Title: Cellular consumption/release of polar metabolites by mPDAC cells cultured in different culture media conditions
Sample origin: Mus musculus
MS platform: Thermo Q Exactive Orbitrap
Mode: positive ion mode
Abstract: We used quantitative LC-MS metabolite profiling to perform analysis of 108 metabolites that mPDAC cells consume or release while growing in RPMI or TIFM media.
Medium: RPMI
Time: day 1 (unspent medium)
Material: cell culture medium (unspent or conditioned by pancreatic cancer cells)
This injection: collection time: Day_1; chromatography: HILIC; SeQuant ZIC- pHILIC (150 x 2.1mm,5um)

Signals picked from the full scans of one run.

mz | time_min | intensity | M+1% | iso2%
100.076 | 3.51 | 1.2e5 | - | -
218.139 | 3.51 | 1.2e5 | - | -
225.124 | 3.51 | 1.2e5 | - | -
368.426 | 3.51 | 1.1e5 | - | -
142.123 | 3.51 | 8.1e4 | - | -
213.114 | 3.51 | 7.7e4 | - | -
138.065 | 3.51 | 6.1e4 | - | -
158.118 | 3.51 | 5.9e4 | - | -
310.132 | 3.53 | 6.5e5 | 19 | -
280.166 | 3.53 | 5.8e5 | 15 | -
162.114 | 3.53 | 3.9e5 | - | -
84.059 | 3.53 | 3.9e5 | - | -
85.066 | 3.53 | 3.6e5 | - | -
120.102 | 3.53 | 3.5e5 | - | -
127.069 | 3.53 | 3.5e5 | - | -
102.093 | 3.53 | 3.5e5 | - | -
204.124 | 3.53 | 3.0e5 | - | -
135.549 | 3.53 | 2.9e5 | - | -
220.150 | 3.53 | 2.9e5 | - | -
413.108 | 3.53 | 2.8e5 | - | -
344.316 | 3.53 | 2.7e5 | - | -
206.058 | 3.53 | 2.6e5 | - | -
662.508 | 3.53 | 2.6e5 | - | -
367.208 | 3.53 | 2.4e5 | - | -
361.188 | 3.53 | 2.3e5 | - | -
174.113 | 3.53 | 2.2e5 | - | -
79.042 | 3.53 | 2.0e5 | - | -
274.202 | 3.53 | 1.9e5 | - | -
294.446 | 3.53 | 1.8e5 | - | -
199.119 | 3.53 | 1.7e5 | - | -
302.148 | 3.53 | 1.6e5 | - | -
80.050 | 3.53 | 1.6e5 | - | -
276.181 | 3.53 | 1.5e5 | - | -
256.784 | 3.53 | 1.5e5 | - | -
335.096 | 3.53 | 1.5e5 | - | -
187.060 | 3.53 | 1.5e5 | - | -
132.102 | 3.53 | 1.4e5 | - | -
342.203 | 3.53 | 1.4e5 | - | -
158.611 | 3.53 | 1.4e5 | - | -
184.731 | 3.53 | 1.3e5 | - | -
586.854 | 3.53 | 1.3e5 | - | -
264.964 | 3.53 | 1.2e5 | - | -
638.335 | 3.53 | 1.2e5 | - | -
231.124 | 3.53 | 1.2e5 | - | -
186.113 | 3.53 | 1.2e5 | - | -
142.520 | 3.53 | 1.2e5 | - | -
211.764 | 3.53 | 1.1e5 | - | -
192.272 | 3.53 | 1.0e5 | - | -
423.998 | 3.53 | 1.0e5 | - | -
119.328 | 3.53 | 1.0e5 | - | -
648.463 | 3.53 | 9.3e4 | - | -
173.116 | 3.53 | 9.2e4 | - | -
115.618 | 3.53 | 9.2e4 | - | -
165.625 | 3.53 | 9.1e4 | - | -
384.582 | 3.53 | 8.8e4 | - | -
388.343 | 3.53 | 8.7e4 | - | -
180.102 | 3.53 | 8.6e4 | - | -
82.048 | 3.53 | 8.4e4 | - | -
259.191 | 3.53 | 8.0e4 | - | -
218.212 | 3.53 | 7.9e4 | - | -
360.179 | 3.53 | 7.7e4 | - | -
395.816 | 3.53 | 7.5e4 | - | -
250.192 | 3.53 | 7.2e4 | - | -
158.097 | 3.53 | 7.2e4 | - | -
216.124 | 3.53 | 6.6e4 | - | -
246.134 | 3.55 | 4.0e5 | - | -
159.551 | 3.55 | 3.8e5 | - | -
246.157 | 3.55 | 3.3e5 | - | -
119.090 | 3.55 | 2.9e5 | - | -
144.066 | 3.55 | 2.8e5 | - | -
424.105 | 3.55 | 2.7e5 | - | -
173.102 | 3.55 | 2.6e5 | - | -
152.071 | 3.55 | 2.5e5 | - | -
553.941 | 3.55 | 2.2e5 | - | -
176.113 | 3.55 | 2.1e5 | - | -
228.269 | 3.55 | 2.1e5 | - | -
410.098 | 3.55 | 1.9e5 | - | -
373.351 | 3.55 | 1.7e5 | - | -
424.005 | 3.55 | 1.6e5 | - | -
216.327 | 3.55 | 1.5e5 | - | -
188.491 | 3.55 | 1.5e5 | - | -
356.372 | 3.55 | 1.4e5 | - | -
211.111 | 3.55 | 1.4e5 | - | -
159.113 | 3.55 | 1.4e5 | - | -
179.067 | 3.55 | 1.4e5 | - | -
283.123 | 3.55 | 1.4e5 | - | -
314.181 | 3.55 | 1.4e5 | - | -
245.195 | 3.55 | 1.4e5 | - | -
149.338 | 3.55 | 1.4e5 | - | -
224.322 | 3.55 | 1.3e5 | - | -
523.458 | 3.55 | 1.3e5 | - | -
228.123 | 3.55 | 1.3e5 | - | -
469.812 | 3.55 | 1.3e5 | - | -
168.776 | 3.55 | 1.2e5 | - | -
98.836 | 3.55 | 1.2e5 | - | -
250.988 | 3.55 | 1.2e5 | - | -
210.088 | 3.55 | 1.1e5 | - | -
140.118 | 3.55 | 1.1e5 | - | -
184.108 | 3.55 | 1.1e5 | - | -
104.427 | 3.55 | 1.0e5 | - | -
94.053 | 3.55 | 1.0e5 | - | -
221.041 | 3.55 | 9.9e4 | - | -
92.482 | 3.55 | 9.7e4 | - | -
97.534 | 3.55 | 9.5e4 | - | -
94.785 | 3.55 | 9.4e4 | - | -
411.561 | 3.55 | 9.1e4 | - | -
408.369 | 3.55 | 8.8e4 | - | -
89.217 | 3.55 | 8.7e4 | - | -
287.219 | 3.55 | 8.6e4 | - | -
158.093 | 3.57 | 3.4e5 | - | -
129.084 | 3.57 | 3.2e5 | - | -
170.093 | 3.57 | 2.7e5 | - | -
123.070 | 3.57 | 2.7e5 | - | -
159.554 | 3.57 | 2.3e5 | - | -
123.064 | 3.57 | 2.0e5 | - | -
92.089 | 3.57 | 1.9e5 | - | -
89.071 | 3.57 | 1.8e5 | - | -
215.100 | 3.57 | 1.7e5 | - | -
235.119 | 3.57 | 1.6e5 | - | -
402.359 | 3.57 | 1.4e5 | - | -
180.066 | 3.57 | 1.3e5 | - | -
159.495 | 3.57 | 1.0e5 | - | -
341.050 | 3.57 | 8.4e4 | - | -
96.045 | 3.57 | 8.3e4 | - | -
138.056 | 3.57 | 8.2e4 | - | -
174.117 | 3.59 | 2.4e5 | - | -
119.072 | 3.59 | 1.2e5 | - | -
140.071 | 3.59 | 1.2e5 | - | -
263.097 | 3.59 | 1.1e5 | - | -
654.332 | 3.59 | 9.7e4 | - | -
201.160 | 3.59 | 8.3e4 | - | -
195.067 | 3.61 | 1.9e5 | - | -
321.145 | 3.61 | 1.0e5 | - | -
154.123 | 3.61 | 9.5e4 | - | -
175.119 | 3.63 | 2.4e5 | - | -
166.087 | 3.63 | 1.5e5 | - | -
105.954 | 3.63 | 1.1e5 | - | -
392.288 | 3.63 | 7.5e4 | - | -
154.087 | 3.63 | 6.2e4 | - | -
206.123 | 3.63 | 5.7e4 | - | -
188.958 | 3.63 | 4.9e4 | - | -
199.108 | 3.63 | 4.5e4 | - | -
821.682 | 3.63 | 4.1e4 | - | -
233.915 | 3.65 | 4.5e5 | - | -
235.914 | 3.65 | 4.1e5 | - | -
103.956 | 3.65 | 2.7e5 | - | -
315.113 | 3.65 | 2.0e5 | - | -
130.967 | 3.65 | 7.7e4 | - | -
174.105 | 3.65 | 7.6e4 | - | -
149.083 | 3.65 | 6.6e4 | - | -
200.076 | 3.65 | 6.2e4 | - | -
202.108 | 3.65 | 5.0e4 | - | -
755.653 | 3.65 | 4.4e4 | - | -
120.066 | 3.65 | 4.1e4 | - | -
150.055 | 3.67 | 1.1e5 | - | -
209.122 | 3.67 | 1.0e5 | - | -
399.028 | 3.67 | 9.0e4 | - | -
335.158 | 3.67 | 4.2e4 | - | -
134.081 | 3.69 | 1.7e5 | - | -
232.155 | 3.69 | 8.9e4 | - | -
300.202 | 3.69 | 4.3e4 | - | -
247.108 | 3.71 | 2.2e5 | - | -
440.054 | 3.71 | 5.4e4 | - | -
518.902 | 3.71 | 4.8e4 | - | -
405.415 | 3.71 | 4.2e4 | - | -
220.064 | 3.73 | 1.8e5 | - | -
144.977 | 3.73 | 4.7e4 | - | -
276.145 | 3.75 | 1.8e5 | - | -
171.121 | 3.75 | 4.7e4 | - | -
268.015 | 3.75 | 4.4e4 | - | -
104.074 | 3.75 | 4.3e4 | - | -
133.064 | 3.75 | 4.1e4 | - | -
146.102 | 3.77 | 1.6e5 | - | -
170.118 | 3.77 | 1.4e5 | - | -
270.155 | 3.77 | 9.3e4 | - | -
244.119 | 3.77 | 4.0e4 | - | -
188.129 | 3.79 | 3.1e5 | 11 | -
120.056 | 3.79 | 4.7e4 | - | -
197.104 | 3.79 | 4.6e4 | - | -
212.085 | 3.79 | 4.2e4 | - | -
148.043 | 3.81 | 2.9e5 | - | -
151.053 | 3.81 | 8.2e4 | - | -
132.075 | 3.81 | 4.8e4 | - | -
253.129 | 3.83 | 5.1e4 | - | -
104.067 | 3.83 | 5.1e4 | - | -
342.172 | 3.83 | 4.9e4 | - | -
201.124 | 3.83 | 4.8e4 | - | -
147.094 | 3.83 | 4.4e4 | - | -
147.077 | 3.86 | 1.7e5 | - | -
252.110 | 3.86 | 1.4e5 | - | -
135.115 | 3.86 | 7.4e4 | - | -
136.062 | 3.88 | 5.6e4 | - | -
294.207 | 3.90 | 4.6e4 | - | -
140.048 | 3.90 | 4.3e4 | - | -
185.071 | 3.90 | 4.2e4 | - | -
207.107 | 3.92 | 1.2e5 | - | -
133.107 | 3.92 | 8.9e4 | - | -
187.112 | 3.92 | 8.5e4 | - | -
282.192 | 3.94 | 1.2e5 | - | -
176.038 | 3.94 | 5.4e4 | - | -
226.075 | 3.94 | 4.7e4 | - | -
180.124 | 3.96 | 1.1e5 | - | -
380.088 | 3.98 | 8.7e4 | - | -
75.100 | 3.98 | 5.5e4 | - | -
250.178 | 3.98 | 4.1e4 | - | -
159.086 | 4.00 | 8.4e4 | - | -
130.098 | 4.02 | 4.6e5 | - | -
281.114 | 4.02 | 1.7e5 | - | -
170.064 | 4.02 | 1.3e5 | - | -
244.168 | 4.02 | 1.2e5 | - | -
262.125 | 4.02 | 8.0e4 | - | -
350.327 | 4.02 | 6.6e4 | - | -
162.097 | 4.02 | 5.8e4 | - | -
129.139 | 4.02 | 5.7e4 | - | -
159.494 | 4.02 | 4.5e4 | - | -
614.484 | 4.02 | 4.4e4 | - | -
227.139 | 4.02 | 4.4e4 | - | -
170.073 | 4.04 | 6.2e5 | - | -
170.067 | 4.04 | 1.4e5 | - | -
192.160 | 4.04 | 9.8e4 | - | -
168.150 | 4.04 | 8.8e4 | - | -
242.159 | 4.04 | 8.1e4 | - | -
164.113 | 4.04 | 7.5e4 | - | -
157.170 | 4.04 | 7.0e4 | - | -
203.114 | 4.04 | 6.7e4 | - | -
523.463 | 4.04 | 6.3e4 | - | -
367.246 | 4.04 | 4.2e4 | - | -
168.776 | 4.04 | 4.1e4 | - | -
273.059 | 4.06 | 3.1e5 | - | -
170.070 | 4.06 | 2.4e5 | - | -
136.043 | 4.06 | 1.9e5 | - | -
701.630 | 4.06 | 1.0e5 | - | -
152.077 | 4.06 | 8.7e4 | - | -
322.911 | 4.06 | 8.5e4 | - | -
570.458 | 4.06 | 7.1e4 | - | -
325.228 | 4.06 | 6.3e4 | - | -
216.327 | 4.06 | 5.7e4 | - | -
250.888 | 4.06 | 5.4e4 | - | -
224.092 | 4.06 | 5.3e4 | - | -
192.087 | 4.06 | 5.0e4 | - | -
753.779 | 4.06 | 4.8e4 | - | -
287.219 | 4.06 | 4.7e4 | - | -
109.809 | 4.06 | 4.5e4 | - | -
165.626 | 4.06 | 4.4e4 | - | -
136.105 | 4.06 | 4.1e4 | - | -
145.109 | 4.06 | 4.1e4 | - | -
133.073 | 4.06 | 4.1e4 | - | -
160.097 | 4.08 | 5.3e5 | 10 | -
171.079 | 4.08 | 4.4e5 | - | -
245.068 | 4.08 | 1.1e5 | - | -
233.114 | 4.08 | 7.7e4 | - | -
350.415 | 4.08 | 7.7e4 | - | -
159.497 | 4.08 | 6.9e4 | - | -
424.001 | 4.08 | 6.1e4 | - | -
413.267 | 4.08 | 5.9e4 | - | -
346.145 | 4.08 | 5.8e4 | - | -
248.059 | 4.08 | 5.6e4 | - | -
162.563 | 4.08 | 5.2e4 | - | -
184.731 | 4.08 | 5.2e4 | - | -
256.175 | 4.08 | 5.0e4 | - | -
311.314 | 4.08 | 4.7e4 | - | -
158.611 | 4.08 | 4.7e4 | - | -
411.561 | 4.08 | 4.6e4 | - | -
92.482 | 4.08 | 4.4e4 | - | -
221.041 | 4.08 | 4.3e4 | - | -
266.151 | 4.08 | 4.3e4 | - | -
336.311 | 4.08 | 4.2e4 | - | -
97.533 | 4.08 | 4.2e4 | - | -
301.950 | 4.08 | 4.1e4 | - | -
195.082 | 4.10 | 3.5e5 | - | -
352.033 | 4.10 | 1.7e5 | - | -
247.075 | 4.10 | 1.4e5 | - | -
159.553 | 4.10 | 1.2e5 | - | -
424.066 | 4.10 | 1.2e5 | - | -
638.234 | 4.10 | 9.7e4 | - | -
194.103 | 4.10 | 8.4e4 | - | -
662.503 | 4.10 | 7.1e4 | - | -
294.448 | 4.10 | 6.1e4 | - | -
171.138 | 4.10 | 5.9e4 | - | -
353.267 | 4.10 | 5.8e4 | - | -
256.782 | 4.10 | 5.1e4 | - | -
186.149 | 4.10 | 5.0e4 | - | -
119.328 | 4.10 | 4.9e4 | - | -
151.087 | 4.10 | 4.9e4 | - | -
464.368 | 4.10 | 4.7e4 | - | -
192.272 | 4.10 | 4.6e4 | - | -
154.087 | 4.10 | 4.2e4 | - | -
228.233 | 4.10 | 4.0e4 | - | -
290.116 | 4.12 | 2.9e5 | - | -
193.098 | 4.12 | 2.1e5 | - | -
124.076 | 4.12 | 1.8e5 | - | -
132.102 | 4.12 | 1.5e5 | - | -
138.055 | 4.12 | 8.6e4 | - | -
678.479 | 4.12 | 7.3e4 | - | -
147.086 | 4.12 | 7.1e4 | - | -
865.308 | 4.12 | 6.9e4 | - | -
337.140 | 4.12 | 6.6e4 | - | -
159.612 | 4.12 | 6.3e4 | - | -
153.068 | 4.12 | 6.2e4 | - | -
586.855 | 4.12 | 6.1e4 | - | -
108.151 | 4.12 | 5.4e4 | - | -
115.618 | 4.12 | 5.4e4 | - | -
384.583 | 4.12 | 4.9e4 | - | -
540.536 | 4.12 | 4.3e4 | - | -
351.037 | 4.12 | 4.2e4 | - | -
232.649 | 4.12 | 4.2e4 | - | -
146.713 | 4.12 | 4.0e4 | - | -
347.141 | 4.14 | 2.2e5 | - | -
197.081 | 4.14 | 1.5e5 | - | -
119.072 | 4.14 | 1.4e5 | - | -
169.098 | 4.14 | 9.4e4 | - | -
170.114 | 4.14 | 8.8e4 | - | -
174.149 | 4.14 | 6.6e4 | - | -
130.061 | 4.14 | 6.6e4 | - | -
107.608 | 4.14 | 4.5e4 | - | -
104.427 | 4.14 | 4.1e4 | - | -
469.810 | 4.14 | 4.1e4 | - | -
121.040 | 4.16 | 2.9e5 | - | -
377.146 | 4.16 | 1.7e5 | - | -
170.096 | 4.16 | 1.5e5 | - | -
159.557 | 4.16 | 9.3e4 | - | -
405.200 | 4.16 | 7.6e4 | - | -
114.092 | 4.16 | 6.3e4 | - | -
195.077 | 4.16 | 5.8e4 | - | -
152.945 | 4.16 | 4.8e4 | - | -
74.060 | 4.16 | 4.2e4 | - | -
192.135 | 4.18 | 9.1e4 | - | -
163.089 | 4.18 | 8.2e4 | - | -
553.936 | 4.18 | 6.1e4 | - | -
796.680 | 4.18 | 5.8e4 | - | -
256.176 | 4.18 | 4.8e4 | - | -
368.426 | 4.18 | 4.7e4 | - | -
362.290 | 4.18 | 4.7e4 | - | -
150.055 | 4.18 | 4.4e4 | - | -
174.088 | 4.20 | 1.0e5 | - | -
221.142 | 4.20 | 6.8e4 | - | -
424.108 | 4.20 | 6.8e4 | - | -
242.114 | 4.20 | 5.7e4 | - | -
168.066 | 4.22 | 1.0e5 | - | -
176.092 | 4.22 | 9.5e4 | - | -
205.091 | 4.22 | 6.9e4 | - | -
245.195 | 4.22 | 4.8e4 | - | -
165.105 | 4.24 | 1.6e5 | - | -
240.192 | 4.24 | 8.7e4 | - | -
258.147 | 4.24 | 6.2e4 | - | -
328.139 | 4.26 | 1.9e5 | - | -
238.108 | 4.30 | 3.3e5 | 14 | -
216.160 | 4.30 | 8.3e4 | - | -
232.155 | 4.30 | 6.1e4 | - | -
164.092 | 4.30 | 5.9e4 | - | -
124.040 | 4.30 | 5.7e4 | - | -
316.118 | 4.30 | 5.0e4 | - | -
168.077 | 4.32 | 5.4e4 | - | -
245.125 | 4.34 | 9.7e4 | - | -
247.124 | 4.36 | 5.7e4 | - | -
260.128 | 4.36 | 4.0e4 | - | -
226.129 | 4.38 | 1.7e5 | - | -
146.082 | 4.38 | 1.6e5 | - | -
226.149 | 4.38 | 4.1e4 | - | -
209.102 | 4.40 | 1.6e5 | - | -
77.070 | 4.40 | 9.4e4 | - | -
219.135 | 4.46 | 1.9e5 | - | -
274.108 | 4.46 | 5.8e4 | - | -
205.074 | 4.46 | 4.6e4 | - | -
237.137 | 4.48 | 9.6e4 | - | -
281.116 | 4.48 | 5.5e4 | - | -
546.401 | 4.48 | 5.2e4 | - | -
187.108 | 4.48 | 4.5e4 | - | -
181.109 | 4.50 | 6.6e5 | - | -
278.138 | 4.50 | 4.6e5 | - | -
281.202 | 4.50 | 1.3e5 | - | -
328.131 | 4.50 | 1.2e5 | - | -
206.082 | 4.50 | 1.1e5 | - | -
130.065 | 4.50 | 6.7e4 | - | -
239.150 | 4.50 | 5.9e4 | - | -
145.067 | 4.50 | 5.1e4 | - | -
638.217 | 4.50 | 4.7e4 | - | -
162.113 | 4.50 | 4.3e4 | - | -
387.097 | 4.52 | 2.5e5 | - | -
285.127 | 4.52 | 1.5e5 | - | -
281.123 | 4.52 | 6.5e4 | - | -
386.101 | 4.52 | 6.3e4 | - | -
159.551 | 4.52 | 5.3e4 | - | -
277.135 | 4.52 | 4.8e4 | - | -
133.064 | 4.52 | 4.4e4 | - | -
282.127 | 4.54 | 6.2e5 | - | -
268.105 | 4.54 | 1.1e5 | - | -
323.175 | 4.54 | 9.1e4 | - | -
163.098 | 4.54 | 8.5e4 | - | -
70.780 | 4.54 | 7.4e4 | - | -
145.061 | 4.54 | 5.5e4 | - | -
386.327 | 4.54 | 4.7e4 | - | -
378.072 | 4.54 | 4.5e4 | - | -
283.136 | 4.56 | 1.3e5 | - | -
177.124 | 4.56 | 8.5e4 | - | -
183.116 | 4.56 | 6.6e4 | - | -
326.197 | 4.56 | 5.8e4 | - | -
243.134 | 4.56 | 4.4e4 | - | -
402.127 | 4.58 | 1.0e5 | - | -
284.129 | 4.58 | 7.6e4 | - | -
